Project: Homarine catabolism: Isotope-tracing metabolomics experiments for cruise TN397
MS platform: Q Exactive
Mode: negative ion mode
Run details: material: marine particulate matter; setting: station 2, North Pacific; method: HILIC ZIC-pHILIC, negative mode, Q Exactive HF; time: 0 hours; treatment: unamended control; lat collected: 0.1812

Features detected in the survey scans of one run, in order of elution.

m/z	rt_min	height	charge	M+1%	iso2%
209.9339	11.70	1.7e5	-	-	-
292.8920	11.70	1.4e5	-	-	-
164.0710	11.70	8.1e4	-	-	-
162.0778	11.70	6.2e4	-	-	-
151.0506	11.70	6.0e4	-	-	-
311.9020	11.70	6.0e4	-	-	-
132.9535	11.70	4.2e4	-	-	-
116.9275	11.71	2.2e5	-	-	-
194.9055	11.71	2.0e5	-	-	-
78.9657	11.71	1.2e5	-	-	-
160.0509	11.71	8.1e4	-	-	-
233.9242	11.71	7.6e4	-	-	-
212.9285	11.71	5.1e4	-	-	-
133.0398	11.73	1.0e5	-	-	-
211.9311	11.73	7.1e4	-	-	-
82.9598	11.73	6.2e4	-	-	-
179.0569	11.73	5.7e4	-	-	-
94.9625	11.73	5.7e4	-	-	-
115.0139	11.73	5.0e4	-	-	-
135.9442	11.74	4.6e5	-	-	-
346.0563	11.74	3.3e5	-	-	-
134.9597	11.74	2.4e5	1	17	-
130.9564	11.74	1.2e5	-	-	-
156.9434	11.74	9.8e4	-	-	-
364.8894	11.74	6.7e4	-	-	-
227.0320	11.74	5.2e4	-	-	-
225.0893	11.74	4.9e4	-	-	-
122.0350	11.76	3.0e5	-	-	-
137.9397	11.76	1.7e5	-	-	-
113.0346	11.76	1.3e5	-	-	-
212.9375	11.76	6.9e4	-	-	-
137.0460	11.76	6.0e4	-	-	-
126.0299	11.76	4.9e4	-	-	-
200.0939	11.76	4.9e4	-	-	-
150.0301	11.77	7.7e4	-	-	-
235.9536	11.77	7.7e4	-	-	-
94.9307	11.77	6.5e4	-	-	-
167.0570	11.77	5.3e4	-	-	-
95.0279	11.77	4.8e4	-	-	-
61.0269	11.79	9.1e4	-	-	-
237.1244	11.80	1.0e5	-	-	-
170.9963	11.83	7.2e4	-	-	-
188.0560	11.85	3.8e5	-	-	-
147.0292	11.85	1.0e5	-	-	-
205.1595	11.85	8.1e4	-	-	-
87.0188	11.88	9.5e4	-	-	-
164.0823	11.88	6.8e4	-	-	-
117.0911	11.88	4.6e4	-	-	-
210.0592	11.90	8.7e4	-	-	-
174.0780	11.91	8.2e4	-	-	-
104.0243	11.91	8.1e4	-	-	-
142.0402	11.91	6.7e4	-	-	-
151.0617	11.91	5.5e4	-	-	-
320.0114	11.93	2.9e5	-	-	-
138.0187	11.93	7.9e4	-	-	-
185.0827	11.93	5.0e4	-	-	-
115.0754	11.94	2.9e5	-	-	-
91.0210	11.94	2.2e5	-	-	-
61.0270	11.94	8.4e4	-	-	-
257.9393	11.94	8.3e4	-	-	-
115.0139	11.94	4.6e4	-	-	-
61.0358	11.96	1.2e5	-	-	-
188.0229	11.96	6.5e4	-	-	-
132.9933	11.96	5.2e4	-	-	-
122.0349	11.97	3.0e5	-	-	-
76.9868	11.97	2.0e5	-	-	-
67.0289	11.97	1.5e5	-	-	-
61.0042	11.97	1.5e5	-	-	-
200.0567	11.97	7.8e4	-	-	-
176.0569	11.97	5.3e4	-	-	-
181.0137	11.99	1.7e5	-	-	-
202.0031	11.99	6.9e4	-	-	-
337.0511	11.99	6.1e4	-	-	-
193.0727	11.99	5.7e4	-	-	-
79.0290	11.99	5.6e4	-	-	-
135.9700	11.99	5.5e4	-	-	-
293.0993	11.99	5.2e4	-	-	-
315.0689	12.00	2.0e5	-	-	-
168.0272	12.00	2.0e5	-	-	-
315.0812	12.00	1.2e5	-	-	-
283.2646	12.00	1.1e5	-	-	-
141.0006	12.00	6.4e4	-	-	-
208.0825	12.00	6.3e4	-	-	-
112.0142	12.00	5.4e4	-	-	-
186.0254	12.02	4.4e5	1	16	-
88.0029	12.02	9.9e4	-	-	-
215.0096	12.02	4.3e4	-	-	-
61.0269	12.03	9.9e4	-	-	-
151.0505	12.03	5.3e4	-	-	-
157.0115	12.03	5.2e4	-	-	-
272.0544	12.05	1.3e5	-	-	-
217.0829	12.05	7.5e4	-	-	-
147.0423	12.05	7.3e4	-	-	-
194.9965	12.06	1.3e5	-	-	-
203.9916	12.06	4.9e4	-	-	-
84.0443	12.06	4.1e4	-	-	-
158.0464	12.08	8.5e4	-	-	-
115.0291	12.08	5.2e4	-	-	-
176.0460	12.08	4.4e4	-	-	-
122.0349	12.09	3.3e5	-	-	-
143.0346	12.09	4.4e4	-	-	-
133.0591	12.11	9.1e4	-	-	-
191.0934	12.11	5.8e4	-	-	-
400.1479	12.11	5.8e4	-	-	-
129.0184	12.11	5.0e4	-	-	-
228.0889	12.11	4.5e4	-	-	-
130.9563	12.13	5.7e4	-	-	-
339.0247	12.14	9.0e4	-	-	-
122.0349	12.16	3.6e5	-	-	-
93.0083	12.16	2.3e5	-	-	-
341.1092	12.16	2.0e5	-	-	-
377.0862	12.16	7.7e4	-	-	-
214.0809	12.16	6.8e4	-	-	-
210.0782	12.16	5.9e4	-	-	-
79.0290	12.16	5.8e4	-	-	-
174.0779	12.16	5.1e4	-	-	-
61.0175	12.19	4.5e5	-	-	-
61.0364	12.19	9.6e4	-	-	-
213.0736	12.19	6.2e4	-	-	-
209.9338	12.19	4.7e4	-	-	-
61.0364	12.20	7.1e4	-	-	-
286.9122	12.22	6.2e4	-	-	-
152.9704	12.22	6.0e4	-	-	-
107.0372	12.22	5.3e4	-	-	-
131.0816	12.23	1.1e5	-	-	-
174.9541	12.23	7.9e4	-	-	-
235.9535	12.23	5.8e4	-	-	-
61.0105	12.25	5.2e4	-	-	-
171.1384	12.25	4.7e4	-	-	-
160.0610	12.26	2.0e5	-	-	-
174.0878	12.26	1.0e5	-	-	-
173.9569	12.28	1.3e5	-	-	-
232.9246	12.28	7.5e4	-	-	-
155.9462	12.28	4.7e4	-	-	-
157.0114	12.29	5.0e4	-	-	-
125.0711	12.29	4.6e4	-	-	-
85.0396	12.29	4.1e4	-	-	-
166.0285	12.31	1.0e5	-	-	-
174.0403	12.31	4.7e4	-	-	-
80.0107	12.31	4.4e4	-	-	-
154.9466	12.32	3.8e5	-	-	-
61.0270	12.32	7.7e4	-	-	-
154.0114	12.32	6.3e4	-	-	-
96.9590	12.34	3.6e5	-	-	-
147.0668	12.34	3.1e5	-	-	-
149.0461	12.34	2.4e5	-	-	-
134.8937	12.34	1.8e5	-	-	-
84.0192	12.34	1.7e5	-	-	-
161.0457	12.34	1.5e5	-	-	-
151.0616	12.34	1.1e5	-	-	-
178.0616	12.34	9.6e4	-	-	-
165.0775	12.34	8.8e4	-	-	-
179.0568	12.34	8.4e4	-	-	-
167.0569	12.34	8.4e4	-	-	-
205.0728	12.34	7.4e4	-	-	-
228.0889	12.34	7.0e4	-	-	-
243.1001	12.34	5.8e4	-	-	-
168.0422	12.34	4.7e4	-	-	-
149.0348	12.34	4.7e4	-	-	-
122.0349	12.36	4.7e5	-	-	-
61.9960	12.36	4.2e5	-	-	-
66.0085	12.36	3.5e5	-	-	-
135.0667	12.36	1.5e5	-	-	-
108.0386	12.36	1.0e5	-	-	-
166.0616	12.36	8.8e4	-	-	-
112.0393	12.36	7.5e4	-	-	-
94.0400	12.36	7.1e4	-	-	-
148.0621	12.36	6.2e4	-	-	-
84.0444	12.36	4.4e4	-	-	-
88.0393	12.37	4.2e5	-	-	-
61.0011	12.37	3.8e5	-	-	-
182.0582	12.37	1.3e5	-	-	-
78.9579	12.37	1.3e5	-	-	-
230.0005	12.37	4.2e4	-	-	-
172.0096	12.39	1.8e5	-	-	-
228.0697	12.40	4.3e4	-	-	-
244.0592	12.42	1.5e5	-	-	-
273.0388	12.42	5.1e4	-	-	-
122.0237	12.47	4.2e4	-	-	-
151.0506	12.50	8.4e4	-	-	-
84.0273	12.50	7.7e4	-	-	-
204.0887	12.50	6.0e4	-	-	-
203.0934	12.50	5.8e4	-	-	-
132.0194	12.50	5.6e4	-	-	-
61.0430	12.50	5.1e4	-	-	-
172.0703	12.50	4.8e4	-	-	-
115.0139	12.50	4.4e4	-	-	-
176.0824	12.50	4.2e4	-	-	-
96.0556	12.51	1.8e5	-	-	-
200.0939	12.51	9.1e4	-	-	-
201.0779	12.51	8.2e4	-	-	-
61.0098	12.51	6.3e4	-	-	-
96.0444	12.51	4.1e4	-	-	-
115.0503	12.53	5.4e4	-	-	-
144.9746	12.53	4.7e4	-	-	-
176.0571	12.53	4.7e4	-	-	-
230.1049	12.53	4.6e4	-	-	-
136.9571	12.53	4.5e4	-	-	-
199.0622	12.53	4.4e4	-	-	-
107.0433	12.54	4.3e5	-	-	-
